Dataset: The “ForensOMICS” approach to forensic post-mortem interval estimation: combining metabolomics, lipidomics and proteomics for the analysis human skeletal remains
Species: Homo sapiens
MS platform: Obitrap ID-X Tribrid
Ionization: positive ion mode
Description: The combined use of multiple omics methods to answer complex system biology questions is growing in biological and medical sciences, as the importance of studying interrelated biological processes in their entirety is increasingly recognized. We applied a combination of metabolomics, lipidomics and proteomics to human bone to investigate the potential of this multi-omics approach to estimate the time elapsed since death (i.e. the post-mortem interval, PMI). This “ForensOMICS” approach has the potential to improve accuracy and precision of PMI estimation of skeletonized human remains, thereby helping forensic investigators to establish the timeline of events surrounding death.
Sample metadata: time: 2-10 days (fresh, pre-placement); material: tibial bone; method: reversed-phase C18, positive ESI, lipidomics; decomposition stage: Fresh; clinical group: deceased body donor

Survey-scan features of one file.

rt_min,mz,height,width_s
6.28,368.3899,4.8e5,5
6.28,539.3853,4.3e5,7
6.28,691.5758,3.2e5,5
6.28,705.5141,2.7e5,8
6.29,644.5987,3.4e5,6
6.33,546.4315,3.5e5,5
6.33,449.3909,2.5e5,5
6.36,654.5677,5.9e5,7
6.36,569.0699,2.4e5,8
6.37,777.5450,1.8e6,9
6.37,857.5997,1.8e6,7
6.37,638.4724,1.8e6,26
6.37,792.5641,1.7e6,3
6.37,659.5151,1.4e6,11
6.37,1036.7726,1.4e6,2
6.37,862.6255,1.3e6,5
6.37,948.7202,1.3e6,2
6.37,1124.8245,1.1e6,7
6.37,1080.7990,1.1e6,4
6.37,690.4962,1.1e6,8
6.37,1168.8509,1.1e6,7
6.37,668.4830,1.1e6,9
6.37,822.0727,9.4e5,8
6.37,672.5270,9.1e5,3
6.37,1008.7411,8.0e5,3
6.37,905.6971,7.9e5,3
6.37,861.6708,7.0e5,3
6.37,683.0000,6.8e5,30
6.37,945.6535,6.7e5,3
6.37,1096.7943,6.7e5,7
6.37,682.5985,6.5e5,5
6.37,832.6363,5.7e5,9
6.37,866.0989,5.6e5,3
6.37,658.4757,5.5e5,9
6.37,924.1414,5.4e5,2
6.37,532.3850,5.2e5,4
6.37,708.5125,5.1e5,14
6.37,706.5396,5.1e5,4
6.37,760.5417,4.8e5,9
6.37,616.9607,4.5e5,5
6.37,1053.7701,4.3e5,2
6.37,932.1373,3.9e5,2
6.37,637.1152,3.8e5,4
6.37,467.4148,3.8e5,7
6.37,1185.8493,3.6e5,7
6.37,1126.8315,3.6e5,9
6.37,642.4459,3.6e5,2
6.37,1170.8588,3.5e5,6
6.37,394.4055,3.5e5,4
6.37,627.4368,3.4e5,3
6.37,777.5772,3.4e5,6
6.37,492.8662,3.1e5,3
6.37,409.3729,3.1e5,5
6.37,735.0246,3.1e5,3
6.37,469.8639,2.9e5,3
6.37,680.5836,2.9e5,2
6.37,881.1189,2.7e5,6
6.37,619.4409,2.7e5,2
6.37,859.1056,2.6e5,7
6.37,730.5330,2.6e5,3
6.37,1038.7791,2.4e5,2
6.37,903.1297,2.4e5,2
6.38,804.5668,2.7e5,7
6.40,513.8894,8.0e5,7
6.40,855.5151,4.6e5,8
6.40,492.3645,3.2e5,26
6.40,663.4571,2.6e5,7
6.41,756.5389,1.1e6,10
6.41,519.3782,6.2e5,3
6.41,690.9988,3.7e5,7
6.41,438.3437,3.5e5,5
6.41,536.4043,3.3e5,2
6.41,598.0858,3.2e5,5
6.41,805.5730,2.5e5,7
6.42,992.7462,1.1e6,9
6.42,788.5321,1.1e6,7
6.42,1076.8404,8.5e5,4
6.42,622.1050,7.4e5,4
6.42,685.5658,7.2e5,6
6.42,793.5459,6.3e5,9
6.42,698.3137,5.9e5,4
6.42,583.0763,4.3e5,7
6.42,835.6214,3.5e5,7
6.42,470.8530,2.5e5,5
6.43,708.8599,1.3e6,4
6.43,698.3505,1.3e6,6
6.43,741.5316,1.3e6,7
6.43,1073.8335,1.2e6,4
6.43,721.5861,8.5e5,6
6.43,879.6122,7.8e5,11
6.43,1108.3261,7.3e5,3
6.43,744.5828,6.8e5,4
6.43,964.7145,6.8e5,9
6.43,708.8975,6.8e5,4
6.43,949.7239,6.7e5,5
6.43,1169.8536,6.6e5,7
6.43,876.6607,6.6e5,5
6.43,1081.8025,6.5e5,7
6.43,709.8742,6.4e5,6
6.43,699.3421,6.1e5,5
6.43,1065.8486,5.8e5,5
6.43,1140.8200,5.8e5,7
6.43,923.6381,5.3e5,8
6.43,1184.8445,4.8e5,9
6.43,815.0789,4.2e5,10
6.43,1108.8308,4.1e5,3
6.43,922.6685,4.1e5,9
6.43,910.1271,3.7e5,7
6.43,668.9836,3.5e5,8
6.43,541.4152,3.4e5,3
6.43,554.3945,3.4e5,7
6.43,476.3076,3.2e5,12
6.43,994.7523,2.6e5,6
6.43,673.5307,2.5e5,7
6.44,1125.8285,7.1e5,7
6.44,858.6018,6.5e5,4
6.44,800.5611,5.5e5,12
6.44,793.0660,5.0e5,9
6.44,1052.7673,4.6e5,13
6.44,888.1105,3.0e5,8
6.44,762.2018,2.5e5,11
6.44,371.2658,1.6e6,7
6.44,704.5173,1.5e6,5
6.44,732.5491,1.4e6,18
6.44,814.5774,1.0e6,9
6.44,557.4462,8.6e5,8
6.44,760.2015,6.6e5,8
6.44,614.4486,5.4e5,9
6.44,946.1559,4.4e5,12
6.44,620.4384,4.2e5,4
6.44,622.4402,3.6e5,12
6.44,700.5583,3.4e5,7
6.44,844.5880,3.1e5,11
6.44,746.5267,2.8e5,11
6.44,612.5046,2.7e5,10
6.45,726.0595,6.1e5,6
6.45,757.5462,4.7e5,6
6.46,787.5278,1.4e6,8
6.46,742.5339,5.1e5,7
6.46,728.5655,4.3e5,4
6.46,824.5313,4.1e5,9
6.46,823.5287,3.9e5,9
6.47,790.5396,4.1e5,8
6.47,794.5466,3.6e5,10
6.47,509.6994,3.2e5,18
6.47,730.5338,2.8e5,3
6.47,967.6646,2.6e5,5
6.47,514.4244,2.5e5,5
6.48,782.5701,8.8e5,5
6.50,680.5833,5.7e5,4
6.51,578.4146,4.5e5,15
6.51,487.3772,2.6e5,3
6.55,525.0438,2.7e5,5
6.57,612.4283,3.6e5,4
6.57,808.5855,3.5e5,7
6.57,751.5732,3.4e5,7
6.58,1199.7739,6.2e5,4
6.58,491.8772,4.0e5,4
6.58,822.5746,3.8e5,3
6.58,724.5074,3.6e5,6
6.58,652.4504,3.5e5,3
6.58,572.4641,2.8e5,4
6.59,597.7520,3.5e5,35
6.60,700.2352,5.6e5,6
6.60,598.5052,4.3e5,6
6.60,701.2361,4.3e5,6
6.60,728.2668,4.0e5,6
6.60,572.9343,3.2e5,7
6.63,624.5204,1.4e6,4
6.63,513.3880,1.1e6,67
6.63,638.9736,6.6e5,10
6.63,558.4735,6.5e5,5
6.63,568.7355,4.2e5,23
6.63,594.9474,3.6e5,11
6.63,662.5322,3.6e5,5
6.63,702.2341,3.1e5,6
6.63,909.6238,2.9e5,10
6.63,654.5675,2.7e5,14
6.63,829.6801,2.4e5,9
6.64,505.3910,1.3e6,41
6.64,483.3773,8.2e5,22
6.64,563.7381,4.5e5,8
6.64,395.3575,3.0e5,3
6.64,596.4888,2.8e5,5
6.64,612.7617,2.6e5,9
6.65,527.4034,1.9e6,89
6.65,548.3944,1.0e6,11
6.65,539.0505,5.2e5,9
6.65,616.9605,3.9e5,11
6.65,436.4008,3.2e5,14
6.66,661.5286,6.5e5,6
6.67,681.5862,2.8e5,20
6.68,748.5376,1.9e6,18
6.68,579.9288,1.5e6,67
6.68,557.9156,1.0e6,45
6.68,594.5100,6.6e5,5
6.68,621.7712,6.4e5,22
6.68,866.0986,5.7e5,5
6.68,538.4475,5.3e5,5
6.68,528.4402,4.9e5,6
6.68,902.6285,4.6e5,5
6.68,554.4268,4.2e5,7
6.68,598.4900,3.2e5,10
6.68,833.6392,3.0e5,13
6.68,727.5279,2.6e5,5
6.68,651.9870,2.4e5,6
6.68,888.6140,2.4e5,6
6.69,543.4017,3.0e5,5
6.71,622.5411,3.1e5,6
6.74,674.0002,2.9e5,5
6.74,469.8636,2.8e5,18
6.74,504.7028,2.7e5,2
6.74,463.3440,2.7e5,11
6.75,717.5913,1.5e6,6
6.75,577.7448,9.1e5,20
6.75,784.5854,8.3e5,6
6.75,568.4016,5.1e5,20
6.75,924.1408,4.6e5,7
6.75,379.3625,3.0e5,14
6.75,539.4552,3.0e5,8
6.75,610.5775,2.9e5,5
6.75,511.4408,2.8e5,9
6.75,651.4849,2.7e5,14
6.75,525.0439,2.6e5,14
6.78,646.6138,3.0e5,8
6.81,549.0631,4.9e5,23
6.81,607.3920,3.8e5,5
6.81,789.5437,3.2e5,6
6.81,680.8069,3.0e5,14
6.81,624.4184,3.0e5,5
6.81,604.4974,2.8e5,6
6.81,722.5553,2.4e5,6
6.82,652.4499,1.6e6,5
6.82,586.4394,1.1e6,5
6.82,700.5723,6.9e5,5
6.84,416.3661,7.5e5,3
6.84,640.5884,4.3e5,6
6.84,598.0865,3.5e5,23
6.89,557.4139,1.7e6,70
6.89,535.4010,1.4e6,42
6.89,510.4375,8.5e5,3
6.89,505.8924,7.6e5,8
6.89,602.4439,7.4e5,3
6.89,592.7548,6.8e5,15
6.89,436.3645,6.1e5,3
6.89,880.6158,5.9e5,2
6.89,580.4303,4.6e5,28
6.89,480.3908,4.2e5,3
6.89,837.0917,4.2e5,2
6.89,483.8795,4.1e5,12
6.89,581.5626,3.9e5,5
6.89,720.5550,3.8e5,5
6.89,945.6518,3.8e5,4
6.89,585.4429,3.7e5,15
6.89,448.3387,3.2e5,16
6.89,624.9577,2.9e5,12
6.89,568.4428,2.8e5,7
6.89,627.4374,2.8e5,6
6.89,580.5426,2.5e5,3
6.90,453.3988,3.1e5,16
6.90,510.3669,2.7e5,3
6.94,695.5115,2.6e5,17
6.95,539.0504,4.1e5,20
6.96,705.0132,6.4e5,13
6.96,640.5149,4.6e5,4
6.96,749.5404,2.9e5,22
6.96,612.7617,2.6e5,11
6.97,766.5752,1.7e6,5
6.97,708.5126,1.3e6,12
6.97,739.5734,5.4e5,5
6.97,636.7812,4.6e5,9
6.97,583.0763,4.4e5,10
6.97,735.0241,4.1e5,3
6.97,924.6420,3.0e5,6
6.98,904.6932,9.9e5,20
6.98,776.5736,7.6e5,20
6.98,920.6885,6.3e5,6
6.98,716.5545,5.5e5,13
6.98,820.5994,5.0e5,6
6.98,1125.8279,4.9e5,5
6.98,524.4529,3.2e5,23
6.98,1097.7959,3.0e5,9
6.98,761.5478,3.0e5,11
6.98,575.4137,2.8e5,5
6.98,804.6051,2.8e5,7
6.99,998.2891,1.4e6,5
6.99,860.6667,9.0e5,20
6.99,712.5093,8.3e5,52
6.99,816.6412,7.8e5,20
6.99,598.4902,4.5e5,9
6.99,700.5579,3.3e5,7
6.99,596.5106,3.0e5,5
6.99,835.6201,2.8e5,15
6.99,792.5943,2.8e5,12
6.99,910.1247,2.6e5,4
6.99,804.5683,2.6e5,10
6.99,931.6360,2.6e5,5
6.99,608.0988,2.6e5,11
6.99,808.6672,2.5e5,7
7.00,422.3853,1.1e6,12
7.00,1026.3198,9.6e5,4
7.00,550.4199,6.1e5,27
7.00,583.7456,2.7e5,5
7.00,527.9053,1.1e6,67
7.00,534.0533,9.0e5,12
7.00,524.4167,2.7e5,13
7.00,511.4407,2.5e5,7
7.01,563.0695,1.0e6,16
7.01,624.4567,7.9e5,16
7.01,541.4155,3.6e5,16
7.01,510.0340,3.3e5,6
7.01,525.0439,2.6e5,6
7.01,461.3648,2.5e5,13
7.04,596.4889,7.0e5,5
7.04,624.5204,6.7e5,5
7.06,580.4940,3.0e5,8
7.07,554.4635,6.5e5,9
7.07,771.0522,5.5e5,11
7.07,608.5258,5.0e5,4
7.07,625.5238,4.0e5,5
7.07,686.5417,3.0e5,3
7.07,519.7122,2.9e5,24
7.08,554.3936,3.2e5,7
7.10,731.6071,1.0e6,5
7.10,743.6078,6.3e5,4
7.10,665.7979,3.2e5,5
7.11,799.5582,1.1e6,20
7.11,562.5201,9.0e5,5
7.11,749.0391,7.0e5,14
7.11,705.5904,6.6e5,5
7.11,584.5023,6.5e5,3
7.11,1037.7758,6.1e5,12
7.11,923.6382,5.1e5,5
7.11,544.5098,4.6e5,5
7.11,964.7795,4.1e5,10
7.11,747.6021,3.7e5,5
7.11,773.6181,3.6e5,6
7.11,1009.7438,3.5e5,3
7.11,656.5292,3.5e5,6
7.11,965.7177,3.4e5,15
7.11,922.6679,3.3e5,6
7.11,506.4941,3.0e5,3
7.11,602.9451,2.5e5,3
7.11,661.4856,2.5e5,3
7.12,768.5909,1.2e6,5
7.12,703.5763,1.1e6,6
7.12,512.5047,1.0e6,4
7.12,980.7748,2.6e5,8
7.13,611.4654,7.6e5,4
7.13,1168.8511,7.1e5,14
7.13,534.4868,6.0e5,4
7.13,1184.8464,5.0e5,8
7.13,821.6058,2.5e5,16
7.14,369.3529,1.8e6,7
7.16,794.6066,1.4e6,6
7.16,606.5101,8.0e5,6
7.16,819.2807,6.4e5,3
7.16,818.2800,5.5e5,5
7.16,724.5708,4.1e5,3
7.16,934.7347,3.8e5,6
7.16,404.3899,2.9e5,4
7.16,683.5242,2.9e5,3
7.17,523.3765,3.2e5,4
7.17,678.5677,2.9e5,7
7.19,936.7488,3.2e5,10
7.19,963.7690,3.1e5,16
7.20,556.5308,5.4e5,5
7.20,633.5075,4.4e5,8
7.20,578.5129,3.3e5,5
7.21,628.5519,7.6e5,7
7.21,604.5300,3.7e5,6
7.21,554.5148,3.6e5,5
7.21,427.3581,2.5e5,4
7.21,674.5020,2.4e5,6
7.23,656.5832,1.2e6,5
7.23,464.3744,6.5e5,16
7.23,924.1408,4.9e5,10
7.24,654.5677,8.6e5,10
7.24,861.6700,6.5e5,4
7.24,962.7655,4.4e5,10
7.25,619.4401,2.5e5,4
7.29,548.7286,9.2e5,35
7.29,598.0866,3.1e5,8
7.30,835.2208,4.4e5,7
7.30,673.4950,4.1e5,13
7.30,724.5281,2.8e5,5
7.31,632.5257,3.3e5,7
7.31,510.0344,3.1e5,6
7.31,555.5182,3.0e5,5
7.31,666.4675,2.6e5,11
7.31,745.5905,2.4e5,11
7.32,576.4971,2.8e5,5
7.32,480.4269,3.7e5,8
7.32,642.4456,2.8e5,11
7.33,554.5149,7.2e5,5
7.33,834.2205,4.7e5,7
7.34,536.5046,7.9e5,6
7.34,429.3737,7.6e5,2
7.34,597.7520,3.7e5,40
7.34,988.7816,3.5e5,23
